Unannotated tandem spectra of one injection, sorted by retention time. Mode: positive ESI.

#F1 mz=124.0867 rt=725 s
100.922: 2.4
124.086: 100.0

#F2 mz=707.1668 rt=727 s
149.049: 1.6
168.035: 2.5
171.068: 2.1
223.064: 1.9
224.062: 2.1
225.045: 6.4
227.739: 1.4
241.085: 1.6
267.999: 1.4
284.993: 1.6
286.811: 1.5
287.011: 1.4
297.799: 1.4
299.065: 6.2
300.061: 1.8
301.031: 1.4
314.806: 1.5
325.978: 1.4
342.022: 1.4
343.020: 1.5
344.000: 1.3
353.243: 1.7
355.074: 3.6
357.066: 6.6
359.028: 1.9
371.102: 4.0
372.101: 1.8
373.107: 2.7
430.098: 3.0
431.090: 1.5
447.108: 3.1
567.898: 1.8
575.924: 1.6
653.148: 1.9
704.206: 1.9
707.168: 100.0

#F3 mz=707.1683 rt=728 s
167.054: 2.0
168.055: 1.1
170.937: 0.7
184.890: 1.1
204.157: 0.7
223.063: 5.3
225.042: 1.9
226.071: 0.9
268.982: 0.8
271.764: 0.7
281.060: 0.7
286.001: 1.4
287.001: 1.1
287.027: 0.7
299.067: 4.0
301.058: 0.9
342.027: 0.9
342.775: 0.8
355.068: 2.2
356.076: 1.3
357.069: 1.2
358.004: 0.7
359.030: 0.8
361.020: 1.1
371.099: 3.7
372.104: 2.9
373.101: 5.2
374.100: 1.6
430.092: 1.0
431.083: 1.5
445.119: 3.0
447.116: 2.8
448.103: 1.0
449.108: 0.8
704.200: 1.3
707.168: 100.0

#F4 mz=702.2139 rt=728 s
167.059: 24.9
223.059: 43.2
225.044: 48.5
226.045: 18.2
227.021: 20.1
227.042: 16.6
239.094: 16.1
265.013: 16.6
267.996: 18.2
281.049: 20.9
283.031: 32.2
285.008: 50.4
286.010: 26.0
286.998: 13.7
297.078: 25.7
299.061: 69.4
300.058: 25.2
301.065: 23.3
355.071: 100.0
356.073: 49.1
357.064: 37.5
359.022: 19.8
360.030: 29.2
371.100: 87.9
371.840: 12.6
372.084: 33.5
372.111: 15.0
373.101: 27.3
374.108: 12.9
429.091: 46.7
431.083: 31.4
445.118: 54.2
446.121: 27.6
447.120: 18.2
519.139: 14.5
702.217: 22.0

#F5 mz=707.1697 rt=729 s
111.009: 1.0
207.030: 1.8
209.026: 1.3
223.063: 1.3
224.067: 2.8
225.051: 2.2
226.043: 1.0
228.025: 1.2
269.011: 1.0
285.010: 2.3
286.014: 1.2
297.088: 1.3
300.075: 1.0
301.060: 2.2
355.065: 2.0
356.086: 1.3
357.068: 3.1
359.027: 1.3
360.032: 1.2
361.027: 1.0
371.101: 3.7
372.099: 3.8
373.087: 2.6
374.103: 2.5
375.092: 2.2
429.083: 1.4
431.078: 1.6
446.721: 1.1
447.115: 3.8
448.121: 2.7
542.922: 1.1
646.746: 1.2
704.220: 1.1
704.539: 1.3
705.213: 1.3
707.167: 100.0

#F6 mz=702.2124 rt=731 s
147.060: 9.9
149.046: 16.0
150.047: 8.5
165.079: 5.5
190.904: 5.3
223.063: 60.1
224.065: 18.1
225.040: 26.2
226.945: 5.9
227.041: 12.8
266.998: 5.5
281.052: 10.1
285.010: 26.2
297.077: 15.8
299.057: 25.9
301.059: 10.3
316.099: 6.4
355.069: 55.5
356.071: 7.4
356.968: 5.9
357.058: 5.5
359.029: 29.8
360.029: 10.6
361.025: 6.2
371.101: 100.0
372.105: 29.1
373.086: 21.8
429.081: 30.3
430.084: 7.1
431.080: 8.7
431.121: 7.3
445.114: 53.0
446.122: 35.6
447.113: 9.6
667.172: 8.5
702.216: 15.1

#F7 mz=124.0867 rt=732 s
83.062: 1.8
124.087: 100.0

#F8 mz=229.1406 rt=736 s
95.086: 8.7
97.919: 11.5
127.972: 8.3
157.062: 11.5
184.886: 3.8
190.907: 5.6
229.142: 100.0

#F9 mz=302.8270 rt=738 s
133.103: 6.8
162.909: 24.8
180.910: 17.5
184.889: 29.5
212.233: 8.1
230.093: 8.5
282.816: 9.0
301.141: 100.0
301.221: 8.5

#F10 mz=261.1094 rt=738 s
134.068: 7.8
147.139: 13.6
148.074: 6.3
148.142: 15.1
184.886: 7.4
203.197: 7.8
207.125: 9.6
208.872: 5.9
210.877: 8.9
212.022: 5.2
215.890: 7.4
218.117: 11.4
233.894: 4.4
238.877: 7.4
258.728: 4.1
261.109: 100.0

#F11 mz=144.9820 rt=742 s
100.074: 6.1
103.048: 4.4
117.979: 5.8
121.965: 100.0
122.954: 11.1
125.966: 8.8
129.126: 5.8
131.958: 5.3
144.981: 63.4

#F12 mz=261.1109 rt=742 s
90.977: 6.2
111.112: 7.3
116.966: 5.2
132.958: 3.3
186.980: 5.4
192.836: 5.7
200.116: 6.5
220.833: 7.3
228.896: 4.6
236.997: 6.8
238.877: 9.8
261.109: 100.0

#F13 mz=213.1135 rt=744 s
86.105: 3.9
106.065: 3.2
116.072: 6.9
130.084: 5.2
138.093: 5.0
152.043: 4.3
155.068: 5.0
158.020: 5.0
173.080: 4.1
195.136: 10.6
213.111: 100.0

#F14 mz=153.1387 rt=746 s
151.104: 5.0
153.137: 100.0

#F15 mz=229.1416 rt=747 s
119.974: 13.6
133.974: 5.9
163.969: 6.9
181.980: 4.0
184.016: 7.7
184.892: 7.7
186.981: 4.8
189.008: 4.0
189.118: 14.9
211.124: 8.0
229.140: 100.0

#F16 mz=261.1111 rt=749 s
80.946: 9.3
125.033: 14.2
129.128: 10.3
147.136: 10.3
180.897: 12.3
192.867: 10.3
194.020: 10.3
209.882: 12.3
210.883: 10.3
218.987: 7.8
221.861: 9.3
229.895: 18.6
230.867: 5.4
238.005: 12.7
251.911: 8.3
254.892: 8.8
255.898: 11.8
261.111: 100.0

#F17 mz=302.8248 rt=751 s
162.909: 65.1
173.136: 10.4
174.126: 8.3
180.914: 19.1
204.075: 11.2
212.129: 14.5
212.242: 12.0
226.124: 14.1
233.945: 10.0
243.882: 9.1
245.884: 7.1
253.044: 9.1
254.847: 6.2
255.193: 8.3
276.861: 5.4
279.904: 4.6
282.822: 9.5
284.302: 11.2
287.184: 5.0
301.138: 100.0
301.203: 22.8
301.249: 12.9

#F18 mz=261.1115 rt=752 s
129.106: 7.2
147.138: 6.9
151.094: 9.7
176.081: 8.4
199.003: 14.3
202.123: 5.0
203.109: 6.2
220.166: 6.5
229.895: 7.8
244.114: 9.3
257.894: 4.0
261.112: 100.0

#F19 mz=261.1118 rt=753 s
147.136: 19.6
152.119: 11.1
216.949: 10.4
217.144: 10.7
221.067: 3.9
226.906: 12.9
228.895: 10.7
238.003: 8.6
254.908: 8.9
259.174: 8.6
261.115: 100.0

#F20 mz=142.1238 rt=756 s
82.026: 18.0
94.081: 12.2
99.093: 14.0
114.129: 20.3
117.958: 12.6
139.988: 9.0
142.121: 100.0

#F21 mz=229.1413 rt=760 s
80.949: 11.0
82.941: 7.9
120.963: 10.3
129.949: 5.9
149.072: 5.5
163.965: 13.5
165.961: 10.0
184.894: 14.5
188.911: 9.7
212.091: 5.9
229.140: 100.0

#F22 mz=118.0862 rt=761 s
115.525: 3.5
118.086: 100.0

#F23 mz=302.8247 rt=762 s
115.067: 11.5
161.020: 15.5
162.904: 31.4
184.896: 9.7
193.120: 8.9
211.874: 8.4
212.236: 23.9
213.099: 18.1
234.899: 7.5
261.140: 9.3
261.187: 8.9
262.836: 8.9
265.146: 11.1
301.095: 7.5
301.140: 100.0
301.208: 12.4

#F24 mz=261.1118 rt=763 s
84.042: 5.7
129.126: 12.1
147.132: 12.4
148.147: 6.0
203.897: 12.4
210.883: 8.1
229.898: 10.7
237.993: 9.7
261.110: 100.0

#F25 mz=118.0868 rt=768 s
76.929: 12.3
118.086: 100.0

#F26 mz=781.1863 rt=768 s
223.065: 2.0
225.043: 1.2
266.998: 1.4
282.058: 1.0
284.036: 1.1
285.014: 1.4
297.081: 3.2
299.059: 5.0
300.064: 1.2
355.073: 3.5
356.071: 1.6
357.064: 1.3
359.029: 0.9
360.033: 1.3
371.100: 5.2
372.101: 2.7
373.105: 3.4
374.092: 1.3
430.083: 1.1
431.085: 0.9
445.091: 0.9
445.124: 1.4
446.120: 3.7
447.116: 3.6
452.727: 0.9
482.944: 1.0
486.187: 0.9
504.104: 1.7
648.420: 1.2
693.964: 1.4
744.346: 1.3
761.278: 0.9
778.257: 1.4
779.226: 1.4
779.497: 1.5
781.184: 100.0

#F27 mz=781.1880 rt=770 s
157.083: 1.2
167.060: 1.8
212.039: 1.1
217.046: 1.1
223.069: 1.5
225.044: 2.4
227.014: 1.2
240.098: 1.6
266.998: 2.2
267.997: 1.3
285.016: 1.5
297.080: 1.7
299.061: 4.9
299.087: 2.4
300.066: 1.7
301.055: 1.7
356.076: 2.0
357.077: 2.7
359.029: 4.3
361.023: 1.1
371.103: 3.8
373.102: 3.7
374.094: 1.2
429.087: 1.2
431.097: 1.5
446.116: 3.4
447.119: 2.8
448.109: 1.7
504.120: 1.4
505.108: 2.4
580.997: 1.3
694.003: 4.2
694.573: 1.1
743.181: 1.3
778.228: 4.3
781.188: 100.0

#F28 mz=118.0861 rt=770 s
116.975: 15.5
118.089: 100.0

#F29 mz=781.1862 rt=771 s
167.054: 1.2
182.036: 1.1
185.899: 1.3
220.182: 1.3
223.060: 2.2
224.065: 2.8
225.053: 1.8
226.060: 1.5
283.056: 1.3
285.010: 3.6
286.013: 1.8
297.085: 1.7
298.093: 1.7
299.074: 3.2
300.063: 1.9
303.026: 1.0
355.067: 6.6
357.066: 4.9
359.030: 1.3
361.029: 1.8
371.098: 2.6
372.102: 3.5
373.100: 5.4
374.095: 1.4
396.198: 1.2
431.098: 2.8
445.127: 1.8
446.120: 1.9
447.125: 3.3
503.107: 1.6
505.117: 1.2
522.157: 1.2
523.151: 1.3
693.991: 3.7
736.032: 1.7
781.186: 100.0

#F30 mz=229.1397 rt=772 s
90.028: 10.4
91.974: 6.6
141.985: 8.7
147.950: 4.2
156.079: 8.0
163.964: 8.0
180.091: 7.3
181.970: 7.3
184.889: 5.6
188.093: 8.0
188.902: 17.7
189.086: 9.0
189.118: 18.8
191.997: 9.0
229.139: 100.0

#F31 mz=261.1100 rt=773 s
80.948: 6.2
116.960: 14.5
138.105: 8.0
194.013: 8.0
202.095: 6.8
203.198: 6.5
251.919: 5.9
256.886: 8.0
261.110: 100.0

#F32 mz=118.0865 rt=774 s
116.972: 13.6
117.956: 4.3
117.977: 15.7
118.064: 10.4
118.087: 100.0
118.124: 4.6

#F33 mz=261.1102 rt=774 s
80.945: 6.8
90.972: 12.7
111.116: 10.3
113.101: 5.8
129.116: 5.8
134.025: 7.5
135.006: 7.5
148.137: 9.6
192.876: 12.3
214.139: 5.5
218.101: 7.2
228.892: 9.2
237.897: 3.8
237.996: 8.6
256.889: 6.8
261.110: 100.0

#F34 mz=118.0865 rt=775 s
116.900: 7.6
116.972: 54.0
117.114: 4.2
117.904: 9.8
117.980: 22.6
118.085: 100.0
118.118: 6.4

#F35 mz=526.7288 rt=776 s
184.888: 19.8
185.891: 8.8
188.911: 21.2
189.016: 13.4
190.864: 12.0
190.903: 100.0
191.902: 9.7
196.000: 9.2
206.919: 11.1
208.918: 16.6
210.918: 18.0
218.088: 8.3
226.951: 11.1
251.912: 8.8
261.073: 7.4
262.891: 11.1
284.268: 17.5
360.813: 8.8
387.011: 9.2
390.786: 6.5
392.867: 7.8
411.115: 7.8
460.172: 6.9
464.713: 7.4
471.794: 10.6
478.808: 8.8
499.716: 8.3
502.170: 7.8
523.605: 7.8
524.368: 9.2
524.556: 12.0

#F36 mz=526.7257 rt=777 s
140.062: 4.7
155.056: 5.0
162.057: 13.2
184.888: 8.5
187.894: 8.1
190.094: 12.4
190.904: 100.0
191.905: 8.5
208.915: 26.4
226.946: 16.7
242.281: 11.2
256.911: 14.0
270.312: 8.5
301.146: 16.7
324.803: 6.2
330.876: 11.6
342.768: 5.4
343.770: 12.4
358.087: 7.8
358.875: 8.1
359.845: 8.9
362.963: 8.5
376.815: 8.5
446.725: 9.3
484.685: 7.0
488.991: 10.5
507.347: 6.6
523.602: 13.2
524.835: 7.0

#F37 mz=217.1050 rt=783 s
82.943: 6.7
169.949: 12.6
176.946: 3.6
189.132: 6.1
190.045: 6.4
192.969: 8.1
217.105: 100.0

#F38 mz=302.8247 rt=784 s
80.947: 6.6
147.087: 11.2
162.907: 27.5
184.888: 10.9
212.239: 12.4
226.920: 5.8
232.968: 9.7
233.023: 10.1
242.151: 7.8
253.884: 8.1
258.811: 7.0
272.166: 7.0
284.301: 7.4
301.140: 100.0
301.191: 4.7

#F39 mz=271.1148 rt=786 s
132.984: 6.4
149.103: 10.7
161.113: 11.8
199.105: 7.5
216.174: 5.0
231.130: 8.2
271.116: 100.0

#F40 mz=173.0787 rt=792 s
131.071: 5.5
157.080: 11.4
173.078: 100.0

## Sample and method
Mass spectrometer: maXis
Study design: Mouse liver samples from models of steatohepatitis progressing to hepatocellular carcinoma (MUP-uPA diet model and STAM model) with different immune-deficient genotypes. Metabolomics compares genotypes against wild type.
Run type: blank
Data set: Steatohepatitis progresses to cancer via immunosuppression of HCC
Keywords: HCC, NAFLD, NASH
